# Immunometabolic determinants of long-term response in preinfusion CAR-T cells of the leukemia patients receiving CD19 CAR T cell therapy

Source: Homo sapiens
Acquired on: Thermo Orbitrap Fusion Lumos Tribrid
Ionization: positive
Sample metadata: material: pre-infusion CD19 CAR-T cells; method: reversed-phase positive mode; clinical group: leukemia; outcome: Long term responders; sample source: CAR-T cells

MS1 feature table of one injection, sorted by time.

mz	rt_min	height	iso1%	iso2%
178.2850	9.54	7.8e5	-	-
496.3400	9.55	1.5e6	27	-
550.6289	9.55	5.5e5	41	-
600.4685	9.55	4.2e5	37	-
522.3556	9.55	2.7e5	-	-
742.5380	9.55	2.5e5	-	-
834.5984	9.55	2.4e5	72	-
518.3220	9.55	2.4e5	33	-
556.4421	9.56	5.2e5	34	-
424.3635	9.60	1.4e6	28	-
468.3896	9.60	1.3e6	29	-
130.1589	9.60	8.4e5	-	-
479.3553	9.60	7.3e5	-	-
512.4159	9.60	7.1e5	31	-
239.1492	9.60	1.9e5	-	-
380.3372	9.61	8.7e5	29	-
178.2827	9.61	6.6e5	-	-
195.1231	9.61	4.5e5	-	-
363.3106	9.61	3.7e5	-	-
124.0919	9.61	2.4e5	-	-
513.4705	9.63	1.8e5	-	-
150.1026	9.64	1.2e6	-	-
184.1082	9.64	1.8e5	-	-
137.0820	9.65	9.8e5	-	-
336.3111	9.65	4.9e5	-	-
428.3372	9.65	3.8e5	-	-
644.4948	9.65	2.5e5	-	-
376.3189	9.65	1.9e5	-	-
284.2405	9.65	3.6e5	-	-
341.2669	9.65	2.6e5	-	-
302.2510	9.65	2.1e5	-	-
385.2926	9.65	1.9e5	-	-
486.4522	9.68	2.2e5	-	-
557.1737	9.68	1.9e5	-	-
167.1065	9.68	1.8e5	-	-
139.0741	9.69	3.7e5	-	-
445.1202	9.70	1.6e6	44	27
248.0590	9.70	1.3e6	-	-
480.1573	9.70	1.1e6	40	19
281.0511	9.70	1.0e6	-	-
429.0888	9.70	5.5e5	33	-
224.0633	9.70	3.5e5	-	-
167.0554	9.70	2.9e5	-	-
225.0606	9.70	2.8e5	-	-
485.1125	9.70	2.7e5	-	-
631.1930	9.70	2.4e5	-	-
322.0779	9.71	6.4e5	-	-
149.0449	9.71	5.2e5	-	-
242.2479	9.71	4.6e5	-	-
180.1245	9.71	4.5e5	-	-
480.3582	9.71	2.7e5	-	-
549.4165	9.71	2.0e5	-	-
308.0259	9.71	1.8e5	-	-
927.2677	9.71	1.7e5	-	-
282.0509	9.71	1.7e5	-	-
202.0880	9.71	1.6e5	-	-
178.2858	9.72	6.0e5	-	-
202.0619	9.72	2.1e5	-	-
376.3187	9.74	7.0e5	25	-
319.2998	9.74	4.4e5	-	-
228.1959	9.74	2.4e5	-	-
123.0792	9.75	1.4e6	-	-
124.0890	9.75	4.4e5	-	-
124.0922	9.75	3.6e5	-	-
124.0915	9.75	3.5e5	-	-
363.3106	9.76	1.6e5	-	-
154.0975	9.77	5.7e5	-	-
268.1041	9.77	2.7e5	-	-
674.4627	9.77	2.3e5	-	-
245.1146	9.77	1.7e5	-	-
127.0865	9.78	6.5e5	-	-
794.5682	9.78	2.4e5	-	-
208.1556	9.78	2.2e5	-	-
220.1556	9.78	2.2e5	-	-
174.1025	9.78	1.8e5	-	-
157.1335	9.78	1.7e5	-	-
531.2743	9.79	9.9e5	41	-
548.3012	9.79	3.1e5	37	-
714.4687	9.79	2.0e5	-	-
767.3793	9.80	3.1e5	-	-
695.3587	9.81	1.6e6	43	-
1290.6281	9.81	1.4e6	71	-
972.4805	9.81	1.4e6	82	-
581.2430	9.81	1.2e6	37	-
680.3475	9.81	9.5e5	37	-
682.3629	9.81	8.8e5	-	-
124.0523	9.81	5.0e5	-	-
115.0865	9.81	4.8e5	-	-
129.0658	9.81	4.7e5	-	-
702.5360	9.81	2.3e5	-	-
128.1181	9.82	1.6e6	-	-
335.2946	9.82	1.6e6	20	-
142.0975	9.82	4.5e5	-	-
269.0995	9.82	3.7e5	-	-
670.4678	9.82	3.3e5	-	-
410.3743	9.82	3.0e5	-	-
576.4105	9.82	2.8e5	-	-
374.3030	9.83	7.4e5	32	-
178.2825	9.83	6.8e5	-	-
229.2357	9.83	2.3e5	-	-
425.4106	9.84	3.1e5	-	-
307.2998	9.84	2.0e5	-	-
158.0923	9.84	1.7e5	-	-
653.4413	9.85	3.8e5	-	-
526.4316	9.89	1.5e6	33	-
570.4578	9.89	1.5e6	26	-
702.2137	9.89	1.0e6	65	57
614.4838	9.89	8.7e5	35	-
777.2329	9.89	7.8e5	79	39
885.7513	9.89	7.8e5	-	-
658.5102	9.89	6.4e5	39	-
509.3657	9.89	2.7e5	-	-
578.4371	9.89	2.3e5	-	-
781.3896	9.89	2.2e5	-	-
923.8376	9.89	2.2e5	-	-
605.5500	9.89	2.1e5	-	-
879.7413	9.89	2.1e5	-	-
747.6098	9.89	1.9e5	-	-
814.6293	9.89	1.8e5	-	-
970.8632	9.89	1.8e5	-	-
137.0820	9.90	1.1e6	-	-
168.1130	9.90	2.5e5	-	-
482.4052	9.91	1.3e6	33	-
124.0907	9.92	2.3e5	-	-
239.1492	9.92	2.0e5	-	-
438.3790	9.94	1.6e6	25	-
394.3527	9.94	1.4e6	19	-
178.2838	9.94	7.4e5	-	-
257.1931	9.94	5.6e5	-	-
464.3583	9.94	4.4e5	-	-
355.2824	9.94	3.6e5	-	-
443.3345	9.94	2.5e5	-	-
399.3081	9.94	2.4e5	-	-
302.2511	9.94	1.6e5	-	-
350.3266	9.95	5.6e5	-	-
377.3261	9.95	2.9e5	-	-
162.0855	9.95	1.6e5	-	-
206.1035	9.96	3.3e5	-	-
137.0820	9.97	1.5e6	-	-
169.1083	9.97	9.8e5	-	-
179.1292	9.97	6.4e5	-	-
206.1400	9.97	5.6e5	-	-
325.1883	9.97	3.5e5	-	-
242.1150	9.97	3.5e5	-	-
193.1448	9.97	3.4e5	-	-
166.1086	9.97	2.5e5	-	-
141.1022	9.97	2.3e5	-	-
486.4521	9.97	2.3e5	-	-
155.0927	9.97	2.2e5	-	-
234.1350	9.97	2.0e5	-	-
211.1190	9.97	1.7e5	-	-
205.1083	9.97	1.7e5	-	-
212.2373	9.97	1.6e5	-	-
313.2740	9.98	5.8e5	-	-
422.3478	9.98	4.3e5	-	-
242.2479	9.98	3.7e5	-	-
351.3296	9.98	1.8e5	-	-
830.5657	9.98	1.6e5	-	-
352.3211	10.00	1.4e6	26	-
850.2507	10.00	1.2e6	-	-
335.2944	10.00	3.3e5	-	-
776.5158	10.00	1.7e5	-	-
169.1083	10.01	6.7e5	-	-
124.0524	10.01	4.0e5	-	-
683.3472	10.01	2.9e5	-	-
420.3321	10.01	2.1e5	-	-
247.1304	10.01	2.0e5	-	-
381.3365	10.02	2.0e5	-	-
851.2516	10.03	1.0e6	-	-
854.2478	10.03	2.5e5	-	-
221.1511	10.03	1.6e5	-	-
178.2843	10.05	5.2e5	-	-
135.0664	10.05	4.5e5	-	-
123.0792	10.06	1.6e6	-	-
133.0634	10.06	2.1e5	-	-
227.2188	10.06	1.7e5	-	-
852.2497	10.07	8.9e5	57	-
338.3419	10.07	5.5e5	23	-
924.2698	10.07	3.7e5	-	-
892.7949	10.07	2.0e5	-	-
551.5034	10.07	1.7e5	-	-
924.8290	10.07	1.7e5	-	-
313.2739	10.12	7.1e5	-	-
889.7735	10.12	2.7e5	-	-
377.2295	10.12	1.7e5	-	-
354.3368	10.12	5.2e5	28	-
139.0865	10.12	5.0e5	-	-
439.3239	10.12	1.7e5	-	-
331.2844	10.13	1.8e5	-	-
921.8235	10.13	1.7e5	-	-
178.2854	10.15	6.6e5	-	-
385.3467	10.15	2.1e5	-	-
269.1931	10.18	1.6e5	-	-
865.7852	10.19	1.2e6	58	-
850.7837	10.19	3.9e5	-	-
1073.3077	10.19	3.1e5	-	-
849.7737	10.19	2.9e5	-	-
628.4994	10.19	2.9e5	-	-
1072.3065	10.19	2.7e5	-	-
939.8054	10.19	2.0e5	-	-
